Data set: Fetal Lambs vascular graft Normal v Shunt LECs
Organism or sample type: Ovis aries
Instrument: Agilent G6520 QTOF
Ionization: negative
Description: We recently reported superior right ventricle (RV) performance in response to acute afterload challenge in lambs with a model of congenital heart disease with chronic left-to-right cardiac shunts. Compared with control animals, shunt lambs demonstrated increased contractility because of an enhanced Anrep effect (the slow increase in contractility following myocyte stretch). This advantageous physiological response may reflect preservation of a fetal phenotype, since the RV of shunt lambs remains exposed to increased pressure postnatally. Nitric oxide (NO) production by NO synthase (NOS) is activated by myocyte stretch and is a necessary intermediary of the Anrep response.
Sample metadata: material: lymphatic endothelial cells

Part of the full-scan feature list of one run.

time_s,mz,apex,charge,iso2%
323,339.200,1.2e3,-,-
324,445.184,1.2e3,-,-
325,247.057,1.3e3,-,-
325,134.875,1.1e3,-,-
325,176.986,1.0e3,-,-
325,295.226,8.9e2,-,-
326,420.851,1.1e3,-,-
326,867.011,1.0e3,-,-
328,297.241,1.3e3,-,-
328,807.990,1.2e3,-,-
328,412.832,1.0e3,-,-
328,406.867,8.6e2,-,-
328,250.018,8.3e2,-,-
329,241.218,1.4e3,-,-
329,280.988,1.1e3,-,-
329,394.840,8.8e2,-,-
329,171.101,8.0e2,-,-
330,317.212,9.1e2,-,-
331,249.975,1.2e3,-,-
331,339.197,1.1e3,-,-
331,1016.993,8.1e2,-,-
331,544.964,7.9e2,-,-
331,351.231,7.7e2,-,-
332,311.176,1.6e3,-,-
332,319.231,1.3e3,-,-
333,277.197,9.9e2,-,-
333,286.975,8.9e2,-,-
333,365.016,8.8e2,-,-
334,243.968,1.4e3,-,-
334,606.003,1.2e3,-,-
334,230.986,1.1e3,-,-
335,436.867,9.1e2,-,-
336,176.982,1.0e3,-,-
336,156.950,9.9e2,-,-
336,416.805,7.7e2,-,-
337,304.987,1.4e3,-,-
337,241.216,1.3e3,-,-
337,180.997,9.2e2,-,-
338,412.837,1.3e3,-,-
338,161.002,8.5e2,-,-
338,484.941,7.9e2,-,-
339,293.182,1.4e3,-,-
339,422.840,1.1e3,-,-
339,196.878,1.0e3,-,-
341,339.200,1.1e3,-,-
341,402.971,8.9e2,-,-
341,426.834,8.9e2,-,-
342,170.832,1.6e3,-,-
342,323.011,1.3e3,-,-
342,424.839,1.2e3,-,-
342,408.862,1.1e3,-,-
342,180.994,1.1e3,-,-
342,180.861,1.1e3,-,-
342,780.027,9.5e2,-,-
342,486.943,8.4e2,-,-
342,317.083,8.1e2,-,-
343,165.001,1.1e3,-,-
343,406.867,1.0e3,-,-
343,222.027,9.4e2,-,-
343,301.218,9.1e2,-,-
344,277.206,9.7e2,-,-
344,263.990,8.1e2,-,-
345,249.973,1.4e3,-,-
345,342.959,9.2e2,-,-
345,297.169,8.2e2,-,-
346,203.018,1.4e3,-,-
346,249.152,1.1e3,-,-
346,434.874,9.1e2,-,-
346,396.216,8.8e2,-,-
347,232.924,1.5e3,-,-
347,233.042,1.5e3,-,-
347,361.012,9.7e2,-,-
347,168.836,9.1e2,-,-
347,365.021,8.4e2,-,-
347,161.000,8.2e2,-,-
347,264.928,8.0e2,-,-
348,436.861,1.2e3,-,-
348,174.955,1.0e3,-,-
348,440.857,7.9e2,-,-
349,256.902,1.0e3,-,-
349,160.916,1.0e3,-,-
349,134.975,9.3e2,-,-
350,185.153,1.2e3,-,-
350,176.988,8.8e2,-,-
352,278.944,1.4e3,-,-
352,422.847,1.1e3,-,-
353,691.975,1.4e3,-,-
353,249.150,1.0e3,-,-
353,241.972,7.9e2,-,-
354,408.859,1.4e3,-,-
354,438.853,1.1e3,-,-
355,276.947,1.5e3,-,-
355,216.925,1.4e3,-,-
355,422.842,1.2e3,-,-
355,204.911,9.8e2,-,-
355,406.864,9.2e2,-,-
355,237.080,8.7e2,-,-
355,297.244,7.7e2,-,-
357,256.898,1.3e3,-,-
357,412.830,1.2e3,-,-
